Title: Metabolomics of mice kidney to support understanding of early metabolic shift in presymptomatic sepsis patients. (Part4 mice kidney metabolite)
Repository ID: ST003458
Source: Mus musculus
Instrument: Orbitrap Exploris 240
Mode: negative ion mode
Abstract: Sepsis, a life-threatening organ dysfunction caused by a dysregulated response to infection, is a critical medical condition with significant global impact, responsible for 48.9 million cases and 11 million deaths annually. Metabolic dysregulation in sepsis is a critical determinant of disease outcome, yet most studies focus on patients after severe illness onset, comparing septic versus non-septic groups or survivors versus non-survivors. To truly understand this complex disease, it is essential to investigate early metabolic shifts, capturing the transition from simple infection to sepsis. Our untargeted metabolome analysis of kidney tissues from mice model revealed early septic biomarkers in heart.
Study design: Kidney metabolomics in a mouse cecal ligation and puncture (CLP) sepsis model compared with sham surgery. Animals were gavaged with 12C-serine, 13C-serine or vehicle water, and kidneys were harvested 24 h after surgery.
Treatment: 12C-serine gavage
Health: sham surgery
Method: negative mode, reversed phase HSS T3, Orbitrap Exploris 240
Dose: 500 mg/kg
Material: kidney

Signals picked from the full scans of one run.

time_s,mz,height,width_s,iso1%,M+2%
603,380.922,5.1e4,27,-,-
603,370.041,4.8e4,3,-,-
605,622.761,5.3e4,189,-,-
605,688.752,4.9e4,41,-,-
608,223.901,1.1e5,11,-,-
611,209.923,8.6e4,56,-,-
614,381.232,2.7e5,4,21,-
614,793.690,4.5e4,18,-,-
614,223.901,1.2e5,15,-,-
614,384.874,4.5e4,9,-,-
616,206.855,4.6e4,34,-,-
622,393.894,5.0e4,64,-,-
623,212.921,5.4e4,16,-,-
624,122.894,1.1e5,105,-,-
624,223.901,9.5e4,9,-,-
626,425.258,1.6e5,5,-,-
627,121.923,4.6e4,98,-,-
628,182.902,4.8e4,28,-,-
632,304.915,5.6e4,37,-,-
632,205.014,5.0e4,65,-,-
634,469.284,1.1e5,5,-,-
634,223.901,1.0e5,8,-,-
636,201.859,6.3e4,7,-,-
636,227.796,5.5e4,57,-,-
636,120.908,5.2e4,78,-,-
639,426.103,8.6e4,5,-,-
640,436.132,7.5e4,7,-,-
640,428.100,5.5e4,6,-,-
642,513.310,7.0e4,4,-,-
644,305.870,5.4e4,64,-,-
645,478.777,4.6e4,143,-,-
646,321.211,6.5e4,5,-,-
646,413.195,4.8e4,42,-,-
648,582.881,5.0e4,46,-,-
648,610.810,4.7e4,173,-,-
649,219.951,1.2e5,20,-,-
650,678.795,5.5e4,9,-,-
653,219.951,1.0e5,3,-,-
655,747.692,4.7e4,132,-,-
656,219.951,7.9e4,3,-,-
656,202.929,4.9e4,143,-,-
658,223.901,1.2e5,26,-,-
659,304.915,5.2e4,8,-,-
659,84.991,5.0e4,69,-,-
664,566.346,4.6e4,5,-,-
665,197.808,4.7e4,111,-,-
666,285.853,5.4e4,278,-,-
668,223.901,9.8e4,9,-,-
669,288.936,4.6e4,85,-,-
670,219.951,1.0e5,15,-,-
671,260.902,4.6e4,71,-,-
673,561.865,5.3e4,15,-,-
674,175.962,6.6e4,21,-,-
676,297.864,6.3e4,32,-,-
676,304.915,6.2e4,18,-,-
676,135.895,4.7e4,45,-,-
678,223.901,1.2e5,26,-,-
680,673.742,4.7e4,78,-,-
682,205.014,5.9e4,20,-,-
686,115.957,5.6e4,43,-,-
687,102.949,3.2e5,92,-,-
688,357.922,4.7e4,50,-,-
692,365.884,4.5e4,24,-,-
692,146.966,6.5e4,11,-,-
692,322.889,4.6e4,14,-,-
693,98.907,4.9e4,3,-,-
694,219.951,1.3e5,87,-,-
695,271.228,5.4e4,7,-,-
696,215.934,5.2e4,128,-,-
697,451.808,4.5e4,74,-,-
697,527.808,4.5e4,67,-,-
697,186.853,4.7e4,142,-,-
697,350.858,4.7e4,6,-,-
698,223.901,1.3e5,20,-,-
698,104.929,5.3e4,123,-,-
699,598.854,6.9e4,16,-,-
699,484.834,5.0e4,49,-,-
699,212.921,5.5e4,4,-,-
700,147.935,4.5e4,43,-,-
701,304.915,6.7e4,24,-,-
701,212.921,5.3e4,16,-,-
703,219.952,1.3e5,6,-,-
703,480.811,4.7e4,122,-,-
704,297.827,5.1e4,264,-,-
705,123.902,2.2e5,193,-,-
705,680.058,1.4e5,4,58,29
705,670.029,7.6e4,6,62,83
706,136.892,6.9e4,24,-,-
706,201.859,6.3e4,36,-,-
707,425.170,4.7e4,21,-,-
707,202.929,4.5e4,76,-,-
707,474.192,4.5e4,126,-,-
708,110.976,4.9e4,53,-,-
712,92.920,5.2e4,111,-,-
713,657.749,5.6e4,4,-,-
714,604.792,4.7e4,90,-,-
716,500.784,5.0e4,99,-,-
717,225.799,1.0e5,7,-,-
717,135.895,5.3e4,24,-,-
717,230.869,5.1e4,49,-,-
